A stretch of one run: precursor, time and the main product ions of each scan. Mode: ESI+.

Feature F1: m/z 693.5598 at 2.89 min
mz: [693.564, 596.437, 552.497, 399.127, 282.275, 275.190, 160.109, 133.088, 57.072]
intensity: [100, 1, 1, 1, 1, 1, 1, 1, 1]

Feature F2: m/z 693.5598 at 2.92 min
mz: [693.564, 657.404, 583.112, 553.497, 466.367, 453.354, 423.258, 330.280, 204.132, 181.116, 111.084]
intensity: [100, 1, 1, 1, 2, 1, 1, 1, 2, 1, 1]

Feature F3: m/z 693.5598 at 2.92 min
mz: [693.567, 691.625, 678.437, 677.422, 647.486, 639.341, 538.421, 536.401, 493.382, 472.329, 466.429, 447.301, 393.269, 381.220, 347.243, 320.745, 269.222, 211.138, 185.161]
intensity: [100, 1, 1, 1, 1, 2, 1, 1, 1, 1, 1, 1, 1, 1, 1, 1, 1, 2, 2]

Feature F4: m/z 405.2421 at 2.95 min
mz: [405.245, 393.226, 392.227, 391.232, 390.218, 387.301, 377.318, 346.034, 340.848, 285.278, 239.152, 195.118, 165.162, 133.080]
intensity: [100, 3, 1, 4, 14, 3, 5, 3, 3, 2, 4, 4, 2, 3]

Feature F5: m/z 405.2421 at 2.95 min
mz: [405.246, 392.222, 391.657, 391.225, 390.219, 383.466, 374.190, 373.220, 303.002, 220.116, 195.821, 195.121, 187.114, 153.096, 137.096, 112.075]
intensity: [63, 8, 3, 37, 100, 5, 5, 1, 2, 8, 2, 8, 4, 5, 5, 5]

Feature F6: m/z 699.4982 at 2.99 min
mz: [699.501, 695.997, 695.203, 684.486, 586.425, 563.351, 425.333, 250.180, 59.050]
intensity: [100, 1, 1, 1, 3, 1, 3, 2, 1]

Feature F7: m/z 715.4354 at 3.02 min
mz: [715.436, 712.023, 701.541, 680.453, 671.458, 667.951, 663.456, 648.424, 606.751, 563.496, 508.885, 499.300, 469.283, 461.294, 450.281, 416.357, 321.198, 182.107, 169.097, 132.096, 117.087]
intensity: [100, 1, 1, 1, 1, 1, 2, 5, 3, 3, 1, 1, 1, 1, 3, 1, 4, 4, 2, 5, 3]

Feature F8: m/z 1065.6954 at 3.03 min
mz: [1065.697, 1059.415, 1051.360, 977.660, 647.373, 619.439, 245.217]
intensity: [100, 2, 3, 1, 2, 5, 4]

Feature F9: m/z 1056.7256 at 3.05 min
mz: [1056.727, 1039.743, 1014.337, 891.674, 843.583, 830.580, 787.816, 709.571, 695.511, 667.643, 664.407, 662.375, 662.055, 661.385, 657.455, 649.359, 647.376, 643.368, 625.363, 593.340, 550.449, 497.307, 496.311, 470.068, 396.189, 362.223, 352.241, 296.203, 274.845]
intensity: [100, 1, 1, 1, 1, 1, 1, 1, 2, 1, 1, 2, 1, 15, 1, 1, 3, 3, 2, 1, 3, 3, 1, 1, 1, 3, 2, 1, 1]

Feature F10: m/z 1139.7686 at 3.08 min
mz: [1139.772, 1133.868, 1132.867, 1109.802, 1097.752, 871.492, 854.469]
intensity: [100, 2, 1, 1, 2, 1, 1]

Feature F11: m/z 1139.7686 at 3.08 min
mz: [1139.768, 1121.737, 1097.731, 1070.745, 1056.716, 963.720, 945.718, 790.538, 777.699, 750.043, 749.599, 679.538, 619.463]
intensity: [100, 3, 3, 1, 1, 1, 2, 3, 1, 1, 1, 1, 2]

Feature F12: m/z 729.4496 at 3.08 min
mz: [729.453, 714.434, 714.351, 681.423, 680.448, 677.412, 662.431, 615.442, 599.387, 591.532, 193.159, 176.137]
intensity: [100, 13, 14, 8, 12, 15, 11, 9, 11, 14, 11, 15]

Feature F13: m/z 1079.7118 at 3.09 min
mz: [1079.719, 839.464]
intensity: [100, 2]

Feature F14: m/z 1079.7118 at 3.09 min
mz: [1079.719, 1077.139, 1073.927, 1073.664, 1069.305, 1064.732, 932.644, 917.654, 819.556, 731.852, 662.398, 661.387, 647.372, 609.367, 545.399, 422.404, 301.277, 176.136]
intensity: [100, 1, 1, 1, 1, 1, 1, 2, 3, 6, 2, 1, 9, 3, 3, 1, 2, 2]

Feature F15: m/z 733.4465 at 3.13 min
mz: [733.451, 715.414, 700.505, 689.463, 487.304]
intensity: [100, 4, 3, 2, 3]

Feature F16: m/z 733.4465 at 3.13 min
mz: [733.451, 691.714, 689.462, 639.695, 602.464, 522.596, 146.895, 73.087, 59.058]
intensity: [100, 1, 1, 2, 3, 6, 4, 7, 6]

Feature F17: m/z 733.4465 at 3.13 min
mz: [733.451, 728.925, 715.437, 701.398, 690.478, 689.507, 689.452, 672.473, 672.445, 671.466, 488.754, 349.237, 344.381]
intensity: [100, 1, 12, 3, 2, 1, 3, 2, 2, 3, 3, 5, 7]

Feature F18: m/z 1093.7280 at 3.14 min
mz: [1094.180, 1093.735]
intensity: [1, 100]

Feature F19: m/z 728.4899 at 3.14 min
mz: [728.494, 725.735, 724.097, 693.496, 679.439, 643.421, 565.537, 455.311, 447.299, 431.299, 387.264, 375.267, 353.229, 335.227, 191.792]
intensity: [100, 3, 9, 10, 8, 7, 5, 6, 14, 10, 3, 1, 11, 18, 4]

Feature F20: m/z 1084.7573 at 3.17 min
mz: [1084.764, 1066.763, 1066.734, 679.391, 663.405, 663.384, 662.394, 661.388, 644.386, 643.377, 625.365, 592.371, 511.396, 314.207, 153.100]
intensity: [100, 1, 1, 1, 1, 1, 4, 13, 1, 3, 1, 1, 1, 1, 1]

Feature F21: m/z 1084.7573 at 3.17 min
mz: [1084.764, 1068.746, 1067.754, 1066.750, 919.679, 705.571, 664.384, 663.396, 662.395, 661.393, 651.104, 647.364, 645.395, 644.378, 643.379, 625.370, 593.369, 592.369, 578.487, 496.304, 479.281, 424.377, 383.223, 279.166, 215.136, 155.119, 86.095]
intensity: [100, 1, 2, 3, 1, 1, 2, 8, 27, 81, 1, 1, 1, 6, 15, 2, 1, 3, 1, 2, 2, 1, 1, 1, 1, 1, 3]

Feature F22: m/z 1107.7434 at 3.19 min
mz: [1107.754, 1102.340, 1012.279, 960.676, 959.728, 914.684, 801.601, 785.549]
intensity: [100, 1, 1, 1, 1, 1, 1, 1]

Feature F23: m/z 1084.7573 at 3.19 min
mz: [1084.762, 1080.352, 1067.735, 1066.751, 1056.684, 1054.672, 1047.730, 807.408, 723.539, 663.384, 662.424, 662.387, 661.390, 657.404, 647.390, 644.391, 643.383, 606.477, 562.317, 511.407, 479.275, 383.233, 348.191, 238.196]
intensity: [100, 1, 1, 2, 2, 1, 1, 1, 1, 1, 1, 3, 15, 1, 2, 1, 3, 1, 1, 1, 3, 1, 1, 1]

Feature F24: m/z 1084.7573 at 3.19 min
mz: [1084.757, 1069.789, 1067.774, 1066.746, 1056.775, 971.692, 920.706, 705.524, 678.565, 664.977, 663.392, 662.395, 661.386, 648.389, 647.388, 644.387, 643.385, 626.368, 624.491, 620.999, 611.349, 593.023, 592.392, 584.381, 580.335, 548.301, 530.307, 496.299, 493.390, 479.283, 461.266, 396.384, 350.236, 269.181, 86.093, 72.081]
intensity: [100, 4, 6, 5, 3, 5, 3, 3, 3, 3, 9, 38, 61, 4, 5, 8, 22, 3, 5, 3, 5, 3, 3, 3, 7, 4, 5, 3, 3, 5, 3, 5, 3, 3, 8, 3]

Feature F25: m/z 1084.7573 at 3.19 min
mz: [696.563, 663.385, 662.397, 661.389, 646.404, 645.413, 645.385, 644.390, 643.380, 639.380, 630.374, 629.358, 626.371, 625.366, 607.491, 606.490, 599.354, 530.314, 514.330, 511.401, 496.305, 493.396, 482.286, 424.282, 393.201, 380.215, 329.227, 300.186, 296.195, 280.175, 270.182, 215.140, 183.117, 161.117, 120.078, 86.096]
intensity: [10, 11, 25, 49, 10, 10, 11, 31, 100, 10, 9, 11, 22, 18, 11, 15, 10, 13, 8, 13, 13, 18, 9, 9, 9, 9, 10, 9, 13, 10, 9, 19, 10, 10, 8, 25]

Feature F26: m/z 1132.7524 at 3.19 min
mz: [1132.761, 1127.660, 1119.119, 624.327, 251.096]
intensity: [100, 1, 1, 1, 1]

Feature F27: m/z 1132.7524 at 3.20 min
mz: [1132.760, 1126.020, 1115.739, 1114.772, 1088.748, 1070.746, 985.692, 939.661, 872.599, 838.473, 792.640, 725.556, 694.383, 665.371, 665.349, 626.489, 614.351, 449.233, 144.098, 111.041]
intensity: [100, 1, 1, 1, 1, 1, 1, 1, 1, 1, 1, 1, 1, 1, 1, 1, 1, 1, 1, 1]

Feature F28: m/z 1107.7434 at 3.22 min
mz: [1107.751, 1104.795, 1102.040, 1101.352, 1100.927, 960.705, 602.486, 600.480, 177.107, 144.023]
intensity: [100, 1, 2, 1, 1, 2, 1, 2, 5, 1]

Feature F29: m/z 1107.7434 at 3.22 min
mz: [1107.749, 1105.958, 1101.535, 959.677, 834.689, 831.598, 661.384, 648.374, 647.476, 647.353, 643.373, 517.333, 332.197, 304.158, 264.176, 86.097]
intensity: [100, 1, 1, 1, 1, 1, 3, 1, 2, 3, 1, 1, 3, 1, 3, 4]

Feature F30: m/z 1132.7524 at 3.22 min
mz: [1132.759, 1125.721, 1125.419, 1124.470, 997.742, 824.593, 718.458, 565.914, 445.947]
intensity: [100, 2, 5, 1, 5, 2, 1, 2, 1]

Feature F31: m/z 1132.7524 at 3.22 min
mz: [1132.761, 1125.662, 1100.296, 985.678, 934.617, 902.301, 648.409, 140.070]
intensity: [100, 1, 1, 3, 3, 2, 1, 9]

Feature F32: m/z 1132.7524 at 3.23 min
mz: [1132.757, 1126.278, 1115.777, 1089.766, 1088.630, 1060.710, 987.686, 967.674, 895.632, 886.595, 874.380, 838.472, 795.487, 739.559, 661.435, 619.438, 518.294, 377.172, 199.105, 175.132, 100.056, 96.048]
intensity: [100, 4, 2, 4, 1, 5, 3, 3, 4, 1, 1, 1, 5, 2, 2, 4, 2, 2, 6, 5, 4, 4]

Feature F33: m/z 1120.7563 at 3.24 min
mz: [1120.762, 973.675, 717.663, 246.002]
intensity: [100, 1, 1, 1]

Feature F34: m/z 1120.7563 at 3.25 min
mz: [1120.762, 1118.749, 1115.627, 1114.665, 1104.937, 1076.739, 661.400, 528.422, 359.200]
intensity: [100, 1, 1, 1, 1, 1, 1, 2, 2]

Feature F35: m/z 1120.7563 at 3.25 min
mz: [1120.765, 1102.787, 973.729, 973.673, 927.675, 910.647, 874.618, 860.598, 675.398, 661.372, 657.385, 643.382, 614.355, 548.310, 483.737, 447.226, 308.195, 246.127, 125.045]
intensity: [100, 1, 1, 1, 1, 1, 1, 1, 1, 1, 1, 2, 1, 1, 1, 1, 1, 1, 1]

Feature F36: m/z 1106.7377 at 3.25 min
mz: [1106.745, 1100.113, 1084.047, 1062.761, 1061.986, 956.007, 705.655]
intensity: [100, 1, 1, 1, 1, 1, 1]

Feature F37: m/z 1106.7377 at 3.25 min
mz: [1106.742, 1102.385, 1099.505, 913.648, 846.563, 699.548, 683.365, 645.366, 600.473, 533.408, 490.285, 228.018, 214.169]
intensity: [100, 1, 1, 2, 2, 1, 1, 1, 1, 1, 1, 1, 1]

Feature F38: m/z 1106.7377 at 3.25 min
mz: [1106.744, 1102.071, 1099.106, 1089.712, 1082.669, 959.700, 940.706, 915.653, 914.652, 816.621, 797.309, 790.604, 770.570, 752.508, 699.558, 683.357, 675.408, 615.381, 613.342, 601.359, 600.474, 532.316, 512.128, 492.269, 477.250, 100.082]
intensity: [100, 1, 1, 1, 1, 1, 1, 1, 2, 1, 1, 1, 1, 1, 1, 1, 1, 1, 1, 1, 1, 1, 1, 1, 2, 1]

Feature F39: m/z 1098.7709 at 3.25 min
mz: [1098.775, 1081.735, 1068.721, 1053.783, 773.405, 738.553, 737.594, 734.593, 677.394, 676.406, 675.404, 673.422, 663.401, 662.378, 661.393, 657.396, 649.360, 648.378, 647.372, 643.372, 639.388, 630.371, 629.386, 629.349, 611.350, 606.400, 601.361, 592.356, 580.342, 543.285, 475.279, 465.264, 461.265, 279.161, 229.152, 201.126]
intensity: [100, 8, 3, 4, 5, 3, 3, 7, 6, 19, 35, 3, 5, 9, 13, 5, 13, 21, 33, 9, 4, 5, 5, 6, 4, 4, 6, 4, 5, 5, 4, 7, 3, 4, 4, 4]

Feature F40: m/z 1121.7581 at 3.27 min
mz: [1121.766, 910.671, 813.599, 768.613, 759.562, 714.406, 686.682, 684.397, 675.401, 661.406, 661.384, 647.367, 595.324, 542.448, 535.275, 454.286, 53.997]
intensity: [100, 1, 1, 1, 1, 1, 1, 1, 1, 4, 5, 3, 1, 1, 1, 1, 1]

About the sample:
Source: Antarctic bacteria
MS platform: Agilent QTOF
Treatment: untreated control
Medium: ISP4
Title: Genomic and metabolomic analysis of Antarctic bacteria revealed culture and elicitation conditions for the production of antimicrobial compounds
